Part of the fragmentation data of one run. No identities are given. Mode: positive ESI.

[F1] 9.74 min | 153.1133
BEGIN PEAKS
(85.077,8)
(95.061,16)
(110.072,11)
(111.080,14)
(111.092,23)
(112.087,100)
(136.087,29)
(153.113,55)
END PEAKS

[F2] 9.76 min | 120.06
BEGIN PEAKS
(79.030,71)
(80.037,10)
(93.045,100)
END PEAKS

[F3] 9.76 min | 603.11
BEGIN PEAKS
(115.076,25)
(117.091,95)
(124.091,6)
(130.086,100)
(148.097,9)
(160.133,34)
(175.133,38)
(188.128,26)
(204.155,6)
(218.174,7)
(233.174,47)
(246.170,9)
(247.005,6)
(264.178,10)
(274.007,6)
(291.216,9)
(400.446,6)
(447.347,9)
(595.384,7)
END PEAKS

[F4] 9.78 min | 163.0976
BEGIN PEAKS
(81.045,54)
(82.053,65)
(95.061,9)
(98.072,4)
(121.076,5)
(122.071,69)
(123.079,82)
(136.087,27)
(140.082,14)
(146.071,5)
(163.098,100)
END PEAKS

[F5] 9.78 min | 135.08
BEGIN PEAKS
(84.032,11)
(93.045,95)
(94.053,88)
(95.061,4)
(135.079,100)
END PEAKS

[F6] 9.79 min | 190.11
BEGIN PEAKS
(80.050,10)
(85.040,4)
(108.056,10)
(122.071,6)
(148.086,8)
(149.023,11)
(149.082,100)
(150.090,12)
(163.097,9)
(167.007,9)
(173.082,9)
(190.108,48)
END PEAKS

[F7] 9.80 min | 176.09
BEGIN PEAKS
(82.053,20)
(94.053,11)
(95.061,8)
(108.068,4)
(134.071,29)
(135.079,100)
(153.089,5)
END PEAKS

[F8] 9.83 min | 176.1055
BEGIN PEAKS
(82.053,23)
(94.053,13)
(95.061,9)
(108.068,5)
(134.071,30)
(135.079,100)
(136.074,4)
(161.082,4)
(176.106,90)
END PEAKS

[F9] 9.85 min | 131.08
BEGIN PEAKS
(85.077,32)
(87.004,15)
(88.005,100)
(89.941,8)
(97.010,82)
(98.048,8)
(106.015,8)
(107.951,7)
(113.964,5)
(115.964,37)
(116.972,8)
(131.082,11)
END PEAKS

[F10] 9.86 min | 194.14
BEGIN PEAKS
(83.061,5)
(85.077,19)
(95.061,9)
(97.077,5)
(109.076,10)
(110.071,18)
(111.092,34)
(112.087,53)
(125.082,5)
(126.102,8)
(135.066,4)
(136.087,48)
(137.082,4)
(148.086,5)
(151.097,21)
(152.093,15)
(152.118,13)
(153.113,47)
(154.121,4)
(167.129,4)
(177.113,83)
(194.140,100)
END PEAKS

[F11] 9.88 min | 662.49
BEGIN PEAKS
(108.077,4)
(115.076,8)
(116.071,8)
(117.091,54)
(156.102,100)
(174.112,18)
(175.133,29)
(214.143,28)
(232.154,14)
(233.175,22)
(272.185,18)
(290.196,10)
(290.706,8)
(319.727,11)
(330.228,12)
(348.238,4)
END PEAKS

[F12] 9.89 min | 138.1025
BEGIN PEAKS
(80.050,5)
(81.045,3)
(82.066,4)
(83.061,6)
(84.056,2)
(94.066,4)
(95.061,9)
(96.056,5)
(96.081,3)
(97.040,6)
(97.076,26)
(98.084,3)
(109.076,1)
(110.072,2)
(111.056,1)
(111.092,6)
(121.076,25)
(138.102,100)
END PEAKS

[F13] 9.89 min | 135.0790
BEGIN PEAKS
(84.032,10)
(93.045,85)
(94.053,94)
(135.079,100)
END PEAKS

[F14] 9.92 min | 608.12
BEGIN PEAKS
(86.061,100)
(117.091,29)
(144.102,27)
(175.133,14)
(233.174,14)
END PEAKS

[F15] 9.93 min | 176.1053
BEGIN PEAKS
(82.053,21)
(94.053,12)
(95.061,8)
(108.068,5)
(134.071,30)
(135.079,100)
(176.106,83)
END PEAKS

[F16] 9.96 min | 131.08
BEGIN PEAKS
(85.077,23)
(87.004,15)
(88.005,100)
(89.941,6)
(97.010,83)
(98.048,6)
(106.015,5)
(107.951,9)
(113.964,6)
(115.964,31)
(116.972,9)
(121.967,4)
(131.082,6)
END PEAKS

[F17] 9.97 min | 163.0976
BEGIN PEAKS
(81.045,51)
(82.053,61)
(95.061,8)
(98.071,6)
(122.071,75)
(123.079,77)
(136.087,30)
(140.082,14)
(146.071,6)
(163.098,100)
END PEAKS

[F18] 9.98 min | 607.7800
BEGIN PEAKS
(86.061,100)
(115.075,6)
(117.091,28)
(144.102,20)
(175.133,19)
(202.143,5)
(233.174,15)
END PEAKS

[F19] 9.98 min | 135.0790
BEGIN PEAKS
(84.032,9)
(93.045,95)
(94.053,95)
(135.079,100)
END PEAKS

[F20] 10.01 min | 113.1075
BEGIN PEAKS
(79.055,4)
(83.061,38)
(96.081,100)
(113.107,69)
END PEAKS

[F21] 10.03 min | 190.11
BEGIN PEAKS
(80.050,10)
(108.056,11)
(110.071,5)
(122.071,7)
(148.086,8)
(149.023,10)
(149.082,100)
(150.090,10)
(163.098,8)
(167.006,8)
(173.082,10)
(190.108,56)
END PEAKS

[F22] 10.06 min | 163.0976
BEGIN PEAKS
(81.045,52)
(82.053,61)
(95.061,8)
(122.071,66)
(123.079,90)
(136.087,27)
(140.082,13)
(146.071,6)
(163.098,100)
END PEAKS

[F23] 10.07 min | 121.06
BEGIN PEAKS
(80.037,4)
(81.045,93)
(106.040,6)
(121.064,100)
END PEAKS

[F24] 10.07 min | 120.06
BEGIN PEAKS
(79.030,71)
(80.037,9)
(93.045,100)
END PEAKS

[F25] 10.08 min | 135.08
BEGIN PEAKS
(84.032,12)
(93.045,99)
(94.053,85)
(95.061,4)
(135.079,100)
END PEAKS

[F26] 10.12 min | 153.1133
BEGIN PEAKS
(85.076,7)
(95.061,15)
(110.072,11)
(111.080,12)
(111.092,22)
(112.087,100)
(136.087,30)
(153.113,52)
END PEAKS

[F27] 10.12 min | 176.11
BEGIN PEAKS
(82.053,18)
(93.045,4)
(94.053,11)
(95.061,7)
(134.071,30)
(135.079,100)
END PEAKS

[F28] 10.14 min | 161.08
BEGIN PEAKS
(79.030,13)
(92.050,3)
(93.045,24)
(95.061,5)
(96.045,6)
(107.061,4)
(119.061,8)
(120.056,69)
(121.064,28)
(134.071,19)
(138.066,6)
(144.056,3)
(161.082,100)
END PEAKS

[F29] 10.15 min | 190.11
BEGIN PEAKS
(80.050,9)
(85.040,5)
(108.056,11)
(110.071,4)
(122.071,8)
(148.087,8)
(149.023,9)
(149.082,100)
(150.090,12)
(163.098,8)
(167.006,11)
(173.082,9)
(190.108,50)
END PEAKS

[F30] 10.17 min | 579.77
BEGIN PEAKS
(101.060,5)
(101.096,5)
(108.086,4)
(115.076,13)
(117.091,100)
(175.133,52)
(176.136,4)
(233.174,42)
(291.216,18)
(349.257,6)
(407.300,6)
END PEAKS

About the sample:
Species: Homo sapiens
MS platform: Q Exactive
Method: Q Exactive
Material: feces
Data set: AMG SeedGrant
Tags: fecal, American gut, uk gut
